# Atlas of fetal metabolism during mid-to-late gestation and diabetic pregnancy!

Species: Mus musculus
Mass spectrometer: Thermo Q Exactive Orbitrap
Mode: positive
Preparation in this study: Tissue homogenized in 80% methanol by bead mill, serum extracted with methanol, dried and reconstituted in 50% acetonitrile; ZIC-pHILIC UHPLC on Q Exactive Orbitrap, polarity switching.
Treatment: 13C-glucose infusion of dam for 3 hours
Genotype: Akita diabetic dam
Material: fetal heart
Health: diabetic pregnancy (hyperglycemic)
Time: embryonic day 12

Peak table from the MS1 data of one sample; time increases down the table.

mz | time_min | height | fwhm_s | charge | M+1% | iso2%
422.2234 | 8.72 | 2.3e4 | 22 | - | - | -
185.1535 | 8.72 | 8.6e3 | 70 | - | - | -
118.1005 | 8.72 | 7.7e3 | 16 | - | - | -
422.1257 | 8.77 | 4.7e4 | 26 | - | - | -
220.0032 | 8.77 | 4.1e4 | 33 | - | - | -
221.0766 | 8.77 | 4.1e4 | 23 | - | - | -
319.1604 | 8.77 | 4.0e4 | 16 | - | - | -
212.0540 | 8.77 | 3.7e4 | 39 | - | - | -
156.0977 | 8.77 | 2.7e4 | 55 | - | - | -
541.1630 | 8.77 | 2.3e4 | 16 | - | - | -
312.1311 | 8.77 | 2.3e4 | 26 | - | - | -
289.1613 | 8.77 | 2.3e4 | 23 | - | - | -
156.0833 | 8.77 | 2.2e4 | 39 | - | - | -
220.9991 | 8.77 | 2.2e4 | 26 | - | - | -
569.0549 | 8.77 | 2.0e4 | 16 | - | - | -
245.0892 | 8.77 | 1.9e4 | 26 | - | - | -
156.0712 | 8.77 | 1.8e4 | 30 | - | - | -
320.9916 | 8.77 | 1.3e4 | 13 | - | - | -
303.1767 | 8.77 | 1.2e4 | 13 | - | - | -
213.1231 | 8.77 | 1.1e4 | 124 | - | - | -
242.1859 | 8.77 | 9.9e3 | 16 | - | - | -
166.0862 | 8.77 | 9.0e3 | 30 | - | - | -
446.0458 | 8.82 | 1.8e5 | 19 | 1 | 9 | -
565.0826 | 8.82 | 1.7e5 | 19 | - | - | -
232.1401 | 8.82 | 1.4e5 | 23 | 1 | 10 | 18
587.0663 | 8.82 | 7.7e4 | 16 | - | - | -
268.1022 | 8.82 | 6.9e4 | 23 | - | - | -
494.1321 | 8.82 | 6.0e4 | 23 | - | - | -
706.1013 | 8.82 | 5.1e4 | 13 | - | - | -
204.1341 | 8.82 | 5.1e4 | 19 | - | - | -
343.0114 | 8.82 | 4.5e4 | 23 | - | - | -
158.0810 | 8.82 | 4.2e4 | 360 | - | - | -
728.0834 | 8.82 | 4.0e4 | 13 | - | - | -
142.0091 | 8.82 | 3.6e4 | 13 | - | - | -
466.0200 | 8.82 | 3.6e4 | 16 | - | - | -
179.9820 | 8.82 | 3.1e4 | 33 | - | - | -
261.1548 | 8.82 | 3.0e4 | 16 | - | - | -
462.0095 | 8.82 | 2.5e4 | 16 | - | - | -
116.1072 | 8.82 | 2.4e4 | 43 | - | - | -
156.0703 | 8.82 | 2.2e4 | 66 | - | - | -
143.0234 | 8.82 | 2.1e4 | 19 | - | - | -
635.1509 | 8.82 | 1.9e4 | 16 | - | - | -
205.0223 | 8.82 | 1.7e4 | 26 | - | - | -
603.0291 | 8.82 | 1.7e4 | 16 | - | - | -
248.0870 | 8.82 | 1.6e4 | 20 | - | - | -
449.1094 | 8.82 | 1.3e4 | 23 | - | - | -
76.0763 | 8.82 | 1.2e4 | 16 | - | - | -
327.0083 | 8.88 | 9.4e4 | 26 | - | - | -
205.0347 | 8.88 | 8.5e4 | 36 | - | - | -
375.0953 | 8.88 | 6.9e4 | 33 | - | - | -
349.0536 | 8.88 | 5.6e4 | 20 | - | - | -
212.0149 | 8.88 | 4.5e4 | 62 | - | - | -
468.0281 | 8.88 | 4.3e4 | 23 | - | - | -
262.0258 | 8.88 | 3.1e4 | 29 | - | - | -
293.0837 | 8.88 | 2.6e4 | 17 | - | - | -
516.1149 | 8.88 | 2.5e4 | 23 | - | - | -
136.0968 | 8.88 | 2.3e4 | 23 | - | - | -
490.0722 | 8.88 | 2.2e4 | 13 | - | - | -
156.0568 | 8.88 | 2.1e4 | 13 | - | - | -
364.9933 | 8.88 | 2.1e4 | 20 | - | - | -
290.0839 | 8.88 | 2.1e4 | 19 | - | - | -
609.0473 | 8.88 | 1.9e4 | 16 | - | - | -
217.1543 | 8.88 | 1.8e4 | 20 | - | - | -
362.0180 | 8.88 | 1.7e4 | 16 | - | - | -
183.1491 | 8.88 | 1.6e4 | 30 | - | - | -
233.1494 | 8.88 | 1.6e4 | 13 | - | - | -
347.0735 | 8.88 | 1.6e4 | 26 | - | - | -
488.0017 | 8.88 | 1.5e4 | 13 | - | - | -
342.9736 | 8.88 | 1.5e4 | 13 | - | - | -
245.0144 | 8.88 | 1.4e4 | 17 | - | - | -
142.0191 | 8.88 | 1.4e4 | 19 | - | - | -
248.0525 | 8.88 | 1.3e4 | 23 | - | - | -
260.9918 | 8.88 | 1.2e4 | 34 | - | - | -
150.0760 | 8.88 | 9.8e3 | 78 | - | - | -
264.1588 | 8.88 | 8.9e3 | 88 | - | - | -
161.1283 | 8.93 | 8.6e4 | 33 | - | - | -
338.0850 | 8.93 | 7.8e4 | 36 | - | - | -
146.1650 | 8.93 | 6.4e4 | 43 | - | - | -
335.0729 | 8.93 | 5.4e4 | 20 | - | - | -
445.1640 | 8.93 | 3.7e4 | 30 | - | - | -
262.1388 | 8.93 | 3.6e4 | 20 | - | - | -
246.0485 | 8.93 | 3.0e4 | 29 | - | - | -
465.0772 | 8.93 | 2.2e4 | 13 | - | - | -
120.9662 | 8.93 | 2.0e4 | 33 | - | - | -
212.0085 | 8.93 | 1.9e4 | 66 | - | - | -
338.0756 | 8.93 | 1.5e4 | 13 | - | - | -
348.9903 | 8.93 | 1.5e4 | 23 | - | - | -
372.0448 | 8.93 | 1.4e4 | 20 | - | - | -
476.0921 | 8.93 | 1.2e4 | 13 | - | - | -
180.1017 | 8.93 | 8.5e3 | 452 | - | - | -
185.9901 | 8.99 | 1.0e5 | 33 | - | - | -
212.1753 | 8.99 | 9.9e4 | 26 | 1 | 15 | -
324.0583 | 8.99 | 8.0e4 | 23 | - | - | -
212.1247 | 8.99 | 5.5e4 | 13 | - | - | -
184.0240 | 8.99 | 3.9e4 | 23 | - | - | -
262.1501 | 8.99 | 3.1e4 | 33 | - | - | -
346.0396 | 8.99 | 2.6e4 | 33 | - | - | -
207.9723 | 8.99 | 2.5e4 | 33 | - | - | -
241.9853 | 8.99 | 1.8e4 | 33 | - | - | -
543.0738 | 8.99 | 1.7e4 | 13 | - | - | -
397.0770 | 8.99 | 1.3e4 | 23 | - | - | -
253.0080 | 8.99 | 8.2e3 | 20 | - | - | -
186.1599 | 9.05 | 1.3e5 | 27 | 1 | 11 | -
205.0817 | 9.05 | 5.0e4 | 20 | - | - | -
88.1126 | 9.05 | 2.5e4 | 27 | - | - | -
227.0632 | 9.05 | 2.1e4 | 13 | - | - | -
401.1379 | 9.05 | 1.2e4 | 17 | - | - | -
234.0375 | 9.05 | 1.1e4 | 20 | - | - | -
171.0879 | 9.05 | 1.0e4 | 30 | - | - | -
193.0946 | 9.10 | 1.6e5 | 24 | 1 | 9 | -
389.1310 | 9.10 | 6.6e4 | 20 | 1 | 14 | -
588.0855 | 9.10 | 6.3e4 | 17 | - | - | -
304.1608 | 9.10 | 6.1e4 | 30 | - | - | -
209.0687 | 9.10 | 5.2e4 | 30 | - | - | -
402.0552 | 9.10 | 4.1e4 | 27 | 1 | 33 | -
219.0264 | 9.10 | 2.8e4 | 17 | - | - | -
366.0801 | 9.10 | 2.7e4 | 27 | - | - | -
424.0370 | 9.10 | 2.7e4 | 24 | - | - | -
252.0484 | 9.10 | 2.3e4 | 37 | - | - | -
216.0663 | 9.10 | 2.1e4 | 34 | - | - | -
178.0584 | 9.10 | 2.0e4 | 40 | - | - | -
610.0688 | 9.10 | 1.8e4 | 14 | - | - | -
405.1984 | 9.10 | 1.7e4 | 27 | - | - | -
408.0753 | 9.10 | 1.6e4 | 17 | - | - | -
414.1394 | 9.10 | 1.5e4 | 14 | - | - | -
405.0651 | 9.10 | 1.2e4 | 14 | - | - | -
300.0362 | 9.10 | 1.2e4 | 17 | - | - | -
366.0527 | 9.10 | 1.2e4 | 14 | - | - | -
260.0438 | 9.10 | 1.1e4 | 13 | - | - | -
207.0054 | 9.10 | 1.0e4 | 17 | - | - | -
227.2225 | 9.16 | 7.7e4 | 34 | - | - | -
469.0488 | 9.16 | 6.0e4 | 17 | - | - | -
261.1205 | 9.16 | 5.0e4 | 40 | - | - | -
198.0969 | 9.16 | 2.2e4 | 20 | - | - | -
351.1865 | 9.16 | 1.8e4 | 17 | - | - | -
301.0699 | 9.16 | 1.6e4 | 20 | - | - | -
285.0926 | 9.16 | 1.5e4 | 17 | - | - | -
492.2397 | 9.16 | 1.5e4 | 13 | - | - | -
198.0756 | 9.16 | 1.2e4 | 13 | - | - | -
126.1026 | 9.16 | 9.9e3 | 27 | - | - | -
234.0646 | 9.16 | 9.8e3 | 17 | - | - | -
226.1072 | 9.16 | 9.5e3 | 292 | - | - | -
225.0155 | 9.16 | 9.0e3 | 13 | - | - | -
89.1078 | 9.16 | 8.7e3 | 23 | - | - | -
243.0261 | 9.21 | 8.5e4 | 24 | - | - | -
267.0565 | 9.21 | 5.5e4 | 24 | - | - | -
213.0477 | 9.21 | 3.8e4 | 17 | - | - | -
212.1179 | 9.21 | 3.8e4 | 34 | - | - | -
249.0460 | 9.21 | 3.4e4 | 21 | - | - | -
178.9925 | 9.21 | 2.4e4 | 21 | - | - | -
246.0361 | 9.21 | 2.3e4 | 27 | - | - | -
245.0329 | 9.21 | 2.1e4 | 24 | - | - | -
432.0657 | 9.21 | 1.3e4 | 14 | - | - | -
151.0864 | 9.21 | 9.6e3 | 395 | - | - | -
261.0365 | 9.27 | 1.8e5 | 21 | 1 | 29 | 21
191.0660 | 9.27 | 1.6e5 | 21 | 1 | 12 | -
273.0363 | 9.27 | 7.1e4 | 24 | - | - | -
264.0467 | 9.27 | 4.3e4 | 21 | 1 | 30 | -
290.1451 | 9.27 | 3.4e4 | 17 | - | - | -
274.0397 | 9.27 | 3.1e4 | 20 | - | - | -
276.0467 | 9.27 | 2.9e4 | 20 | - | - | -
286.0283 | 9.27 | 2.8e4 | 24 | - | - | -
219.0051 | 9.27 | 2.4e4 | 17 | - | - | -
277.0500 | 9.27 | 2.4e4 | 20 | - | - | -
275.0432 | 9.27 | 2.1e4 | 20 | - | - | -
314.0320 | 9.27 | 2.1e4 | 20 | - | - | -
218.1241 | 9.27 | 2.0e4 | 21 | - | - | -
316.0393 | 9.27 | 2.0e4 | 17 | - | - | -
237.0156 | 9.27 | 1.8e4 | 24 | - | - | -
315.0357 | 9.27 | 1.6e4 | 17 | - | - | -
311.1159 | 9.27 | 1.5e4 | 17 | - | - | -
316.1327 | 9.27 | 1.4e4 | 17 | - | - | -
220.0082 | 9.27 | 1.2e4 | 14 | - | - | -
226.1542 | 9.27 | 1.0e4 | 17 | - | - | -
380.1115 | 9.27 | 1.0e4 | 17 | - | - | -
313.1230 | 9.27 | 9.5e3 | 17 | - | - | -
313.0286 | 9.33 | 4.7e4 | 20 | - | - | -
282.1000 | 9.33 | 3.4e4 | 37 | - | - | -
291.0469 | 9.33 | 3.2e4 | 24 | - | - | -
308.0739 | 9.33 | 3.0e4 | 20 | - | - | -
310.1124 | 9.33 | 2.5e4 | 20 | - | - | -
317.0423 | 9.33 | 1.6e4 | 17 | - | - | -
618.0729 | 9.33 | 1.6e4 | 20 | - | - | -
222.0149 | 9.33 | 1.6e4 | 14 | - | - | -
347.1666 | 9.33 | 1.5e4 | 17 | - | - | -
171.0051 | 9.33 | 1.2e4 | 20 | - | - | -
228.2258 | 9.33 | 9.2e3 | 27 | - | - | -
335.0106 | 9.33 | 8.3e3 | 14 | - | - | -
411.1138 | 9.33 | 8.0e3 | 17 | - | - | -
292.1326 | 9.39 | 8.0e4 | 17 | - | - | -
293.1360 | 9.39 | 4.3e4 | 17 | - | - | -
333.0588 | 9.39 | 3.3e4 | 24 | - | - | -
408.1061 | 9.39 | 2.6e4 | 17 | - | - | -
198.0273 | 9.39 | 1.3e4 | 13 | - | - | -
343.1912 | 9.44 | 1.6e5 | 20 | 1 | 6 | -
405.0086 | 9.44 | 1.5e5 | 20 | 1 | 14 | -
315.1850 | 9.44 | 1.2e5 | 24 | - | - | -
422.0351 | 9.44 | 9.8e4 | 20 | 1 | 14 | -
589.0435 | 9.44 | 8.1e4 | 20 | 1 | 42 | -
340.1810 | 9.44 | 6.1e4 | 20 | 1 | 28 | -
295.1493 | 9.44 | 6.0e4 | 41 | - | - | -
252.9927 | 9.44 | 5.0e4 | 24 | - | - | -
416.1113 | 9.44 | 4.6e4 | 34 | 1 | 22 | -
312.1750 | 9.44 | 4.2e4 | 20 | - | - | -
212.0781 | 9.44 | 3.2e4 | 30 | - | - | -
243.1370 | 9.44 | 2.9e4 | 161 | - | - | -
205.1182 | 9.44 | 2.6e4 | 20 | - | - | -
301.1694 | 9.44 | 2.5e4 | 27 | - | - | -
296.1528 | 9.44 | 2.3e4 | 24 | - | - | -
342.1881 | 9.44 | 2.2e4 | 20 | - | - | -
611.0253 | 9.44 | 2.2e4 | 17 | - | - | -
520.2528 | 9.44 | 2.0e4 | 24 | - | - | -
291.1545 | 9.44 | 1.7e4 | 17 | - | - | -
186.0159 | 9.44 | 1.7e4 | 17 | - | - | -
316.0315 | 9.44 | 1.7e4 | 17 | - | - | -
319.1602 | 9.44 | 1.6e4 | 17 | - | - | -
297.1567 | 9.44 | 1.3e4 | 37 | - | - | -
338.0139 | 9.44 | 1.2e4 | 20 | - | - | -
262.1435 | 9.44 | 1.1e4 | 13 | - | - | -
202.1069 | 9.44 | 9.4e3 | 545 | - | - | -
142.1226 | 9.44 | 8.6e3 | 41 | - | - | -
590.1078 | 9.49 | 1.1e5 | 20 | 1 | 20 | -
586.0942 | 9.49 | 9.3e4 | 20 | - | - | -
587.0977 | 9.49 | 9.0e4 | 20 | 1 | 48 | -
212.0127 | 9.49 | 7.8e4 | 76 | - | - | -
205.1545 | 9.49 | 5.2e4 | 20 | - | - | -
427.0943 | 9.49 | 4.4e4 | 20 | - | - | -
589.1045 | 9.49 | 3.5e4 | 20 | - | - | -
595.0637 | 9.49 | 2.9e4 | 17 | - | - | -
591.0501 | 9.49 | 2.7e4 | 20 | - | - | -
592.0532 | 9.49 | 2.4e4 | 20 | - | - | -
231.0106 | 9.49 | 2.3e4 | 24 | - | - | -
366.0954 | 9.49 | 2.0e4 | 17 | - | - | -
193.1333 | 9.49 | 1.9e4 | 344 | - | - | -
314.1803 | 9.49 | 1.4e4 | 77 | - | - | -
274.9746 | 9.49 | 1.2e4 | 34 | - | - | -
310.0961 | 9.49 | 1.1e4 | 31 | - | - | -
81.0453 | 9.49 | 1.0e4 | 194 | - | - | -
104.0428 | 9.49 | 9.6e3 | 58 | - | - | -
175.0825 | 9.49 | 9.6e3 | 30 | - | - | -
167.1065 | 9.49 | 9.1e3 | 593 | - | - | -
426.9900 | 9.49 | 8.9e3 | 13 | - | - | -
204.0865 | 9.49 | 8.1e3 | 14 | - | - | -
214.9707 | 9.55 | 3.2e4 | 52 | - | - | -
241.9704 | 9.55 | 2.4e4 | 17 | - | - | -
212.1194 | 9.55 | 2.2e4 | 48 | - | - | -
684.2543 | 9.55 | 1.7e4 | 20 | - | - | -
118.1001 | 9.55 | 8.0e3 | 426 | - | - | -
193.0017 | 9.55 | 7.7e3 | 48 | - | - | -
211.1691 | 9.55 | 7.5e3 | 490 | - | - | -
364.0644 | 9.61 | 9.4e4 | 20 | 1 | 16 | -
538.0826 | 9.61 | 4.9e4 | 17 | - | - | -
386.0462 | 9.61 | 2.3e4 | 17 | - | - | -
303.0467 | 9.61 | 1.3e4 | 34 | - | - | -
321.0573 | 9.61 | 1.1e4 | 17 | - | - | -
270.1805 | 9.61 | 1.0e4 | 123 | - | - | -
198.0069 | 9.61 | 9.6e3 | 75 | - | - | -
298.2735 | 9.61 | 7.5e3 | 31 | - | - | -
197.1534 | 9.61 | 6.6e3 | 31 | - | - | -
177.0505 | 9.67 | 1.0e5 | 21 | - | - | -
178.0538 | 9.67 | 5.5e4 | 21 | - | - | -
199.0324 | 9.67 | 4.8e4 | 17 | - | - | -
179.0572 | 9.67 | 3.0e4 | 17 | - | - | -
200.0356 | 9.67 | 2.6e4 | 14 | - | - | -
183.0399 | 9.67 | 1.8e4 | 17 | - | - | -
201.0393 | 9.67 | 1.6e4 | 14 | - | - | -
226.0555 | 9.67 | 1.0e4 | 27 | - | - | -
250.1283 | 9.67 | 7.1e3 | 21 | - | - | -
514.4820 | 9.67 | 6.8e3 | 24 | - | - | -
225.0155 | 9.73 | 1.5e5 | 17 | 1 | 24 | 19
284.0831 | 9.73 | 1.4e5 | 17 | - | - | -
243.0260 | 9.73 | 1.1e5 | 21 | 1 | 25 | -
281.0730 | 9.73 | 1.0e5 | 17 | 1 | 24 | 25
289.0384 | 9.73 | 8.9e4 | 24 | - | - | -
267.0565 | 9.73 | 8.7e4 | 17 | - | - | -
286.0284 | 9.73 | 6.7e4 | 24 | 1 | 32 | 25
305.0003 | 9.73 | 6.5e4 | 24 | 1 | 24 | 23
242.6415 | 9.73 | 5.9e4 | 17 | - | - | -
264.0467 | 9.73 | 5.9e4 | 21 | - | - | -
231.0358 | 9.73 | 5.1e4 | 17 | - | - | -
494.1059 | 9.73 | 4.9e4 | 24 | 1 | 33 | 28
319.1128 | 9.73 | 4.2e4 | 17 | - | - | -
249.0460 | 9.73 | 3.8e4 | 17 | - | - | -
262.1386 | 9.73 | 3.5e4 | 17 | - | - | -
521.0659 | 9.73 | 3.2e4 | 14 | - | - | -
228.0257 | 9.73 | 3.2e4 | 17 | - | - | -
246.0361 | 9.73 | 2.7e4 | 17 | - | - | -
472.1237 | 9.73 | 2.5e4 | 17 | - | - | -
207.0055 | 9.73 | 2.4e4 | 17 | - | - | -
543.0479 | 9.73 | 2.3e4 | 17 | - | - | -
549.0686 | 9.73 | 2.2e4 | 14 | - | - | -
298.9923 | 9.73 | 1.9e4 | 17 | - | - | -
127.0390 | 9.73 | 1.8e4 | 17 | - | - | -
500.1261 | 9.73 | 1.6e4 | 21 | - | - | -
340.0095 | 9.73 | 1.5e4 | 17 | - | - | -
98.9845 | 9.73 | 1.3e4 | 17 | - | - | -
266.0530 | 9.73 | 1.2e4 | 14 | - | - | -
364.0998 | 9.73 | 1.0e4 | 14 | - | - | -
188.0916 | 9.73 | 9.8e3 | 45 | - | - | -
290.1452 | 9.78 | 6.8e4 | 17 | - | - | -
508.0022 | 9.78 | 5.8e4 | 38 | 1 | 13 | -
375.1137 | 9.78 | 3.6e4 | 17 | - | - | -
221.1489 | 9.78 | 3.3e4 | 17 | - | - | -
277.1025 | 9.78 | 2.4e4 | 14 | - | - | -
311.0202 | 9.78 | 2.1e4 | 21 | - | - | -
570.9980 | 9.78 | 1.9e4 | 45 | - | - | -
386.2310 | 9.78 | 1.7e4 | 17 | - | - | -
744.0818 | 9.78 | 1.7e4 | 17 | - | - | -
211.0351 | 9.78 | 1.5e4 | 17 | - | - | -
308.0100 | 9.78 | 1.4e4 | 21 | - | - | -
222.1964 | 9.78 | 1.4e4 | 58 | - | - | -
402.9767 | 9.78 | 1.2e4 | 17 | - | - | -
326.9820 | 9.78 | 1.1e4 | 21 | - | - | -
324.0322 | 9.78 | 1.1e4 | 14 | - | - | -
617.8218 | 9.78 | 9.3e3 | 24 | - | - | -
304.1608 | 9.84 | 8.9e4 | 17 | - | - | -
276.1549 | 9.84 | 6.7e4 | 17 | - | - | -
131.1179 | 9.84 | 3.5e4 | 31 | - | - | -
210.0394 | 9.84 | 2.2e4 | 21 | - | - | -
339.3444 | 9.84 | 6.8e3 | 28 | - | - | -
232.1176 | 9.84 | 6.7e3 | 17 | - | - | -
203.0063 | 9.90 | 1.2e4 | 48 | - | - | -
351.0676 | 9.90 | 9.7e3 | 14 | - | - | -
178.0584 | 9.90 | 8.7e3 | 14 | - | - | -
327.0791 | 9.96 | 1.3e5 | 21 | 1 | 12 | -
243.0738 | 9.96 | 3.9e4 | 44 | - | - | -
256.0585 | 9.96 | 3.5e4 | 45 | - | - | -
164.9299 | 9.96 | 3.0e4 | 24 | - | - | -
144.9273 | 9.96 | 2.2e4 | 24 | - | - | -
343.0534 | 9.96 | 2.1e4 | 24 | - | - | -
202.9213 | 9.96 | 2.0e4 | 24 | - | - | -
162.9289 | 9.96 | 1.7e4 | 28 | - | - | -
203.9556 | 9.96 | 1.6e4 | 45 | - | - | -
354.0350 | 9.96 | 1.4e4 | 31 | - | - | -
217.9496 | 9.96 | 1.4e4 | 31 | - | - | -
645.1293 | 9.96 | 1.2e4 | 14 | - | - | -
163.0327 | 9.96 | 1.1e4 | 55 | - | - | -
202.0684 | 9.96 | 1.1e4 | 14 | - | - | -
529.9857 | 9.96 | 9.8e3 | 28 | - | - | -
166.9748 | 9.96 | 8.8e3 | 24 | - | - | -
228.1701 | 9.96 | 7.8e3 | 14 | - | - | -
223.9540 | 9.96 | 7.7e3 | 14 | - | - | -
179.0103 | 9.96 | 7.3e3 | 17 | - | - | -
220.9249 | 9.96 | 6.3e3 | 14 | - | - | -
290.0976 | 10.02 | 6.8e4 | 28 | 1 | 16 | -
209.0688 | 10.02 | 6.3e4 | 25 | - | - | -
128.9535 | 10.02 | 5.9e4 | 28 | - | - | -
142.9480 | 10.02 | 5.5e4 | 28 | - | - | -
538.1668 | 10.02 | 3.6e4 | 24 | 1 | 30 | -
137.9837 | 10.02 | 2.9e4 | 48 | - | - | -
312.0793 | 10.02 | 2.5e4 | 21 | - | - | -
192.0502 | 10.02 | 2.3e4 | 18 | - | - | -
168.9459 | 10.02 | 1.8e4 | 24 | - | - | -
291.0681 | 10.02 | 1.6e4 | 62 | - | - | -
186.9439 | 10.02 | 1.6e4 | 14 | - | - | -
290.0338 | 10.02 | 1.5e4 | 41 | - | - | -
120.9723 | 10.02 | 1.5e4 | 41 | - | - | -
212.0331 | 10.02 | 1.4e4 | 69 | - | - | -
328.9943 | 10.02 | 1.3e4 | 14 | - | - | -
332.0531 | 10.02 | 1.3e4 | 58 | - | - | -
274.0566 | 10.02 | 1.1e4 | 41 | - | - | -
215.0760 | 10.02 | 7.6e3 | 17 | - | - | -
201.9725 | 10.02 | 7.0e3 | 14 | - | - | -
74.0970 | 10.07 | 5.8e4 | 34 | - | - | -
340.0800 | 10.07 | 4.3e4 | 21 | - | - | -
445.1640 | 10.07 | 3.2e4 | 31 | - | - | -
308.1078 | 10.07 | 2.2e4 | 24 | - | - | -
251.0541 | 10.07 | 2.0e4 | 34 | - | - | -
170.1286 | 10.07 | 1.0e4 | 194 | - | - | -
175.1188 | 10.07 | 8.8e3 | 48 | - | - | -
190.1437 | 10.07 | 8.7e3 | 264 | - | - | -
89.1078 | 10.07 | 8.6e3 | 21 | - | - | -
157.0283 | 10.07 | 8.5e3 | 72 | - | - | -
313.0634 | 10.13 | 8.2e4 | 17 | - | - | -
147.1126 | 10.13 | 6.8e4 | 27 | - | - | -
143.1178 | 10.13 | 3.9e4 | 24 | - | - | -
298.2737 | 10.13 | 1.1e4 | 30 | - | - | -
236.1124 | 10.13 | 1.1e4 | 72 | - | - | -
277.0944 | 10.13 | 1.1e4 | 82 | - | - | -
408.1600 | 10.13 | 1.1e4 | 18 | - | - | -
184.1331 | 10.13 | 9.3e3 | 157 | - | - | -
136.0756 | 10.13 | 9.1e3 | 27 | - | - | -
156.9805 | 10.13 | 6.7e3 | 21 | - | - | -
291.0817 | 10.19 | 1.5e5 | 17 | 1 | 11 | -
657.1229 | 10.19 | 1.2e5 | 17 | 1 | 30 | -
309.1649 | 10.19 | 1.1e5 | 23 | 1 | 23 | 9
382.1997 | 10.19 | 1.0e5 | 27 | 1 | 17 | -
651.1071 | 10.19 | 7.7e4 | 17 | 1 | 30 | -
212.1085 | 10.19 | 4.7e4 | 124 | 1 | 15 | -
212.0779 | 10.19 | 4.1e4 | 13 | - | - | -
70.5706 | 10.19 | 3.9e4 | 13 | - | - | -
212.1214 | 10.19 | 3.2e4 | 27 | - | - | -
846.2272 | 10.19 | 3.2e4 | 17 | - | - | -
669.0778 | 10.19 | 3.1e4 | 17 | 1 | 53 | 60
308.0811 | 10.19 | 3.1e4 | 17 | - | - | -
524.1512 | 10.19 | 3.0e4 | 13 | - | - | -
238.0373 | 10.19 | 2.4e4 | 17 | - | - | -
176.0916 | 10.19 | 2.4e4 | 154 | - | - | -
679.1054 | 10.19 | 2.4e4 | 20 | - | - | -
274.1756 | 10.19 | 2.1e4 | 34 | - | - | -
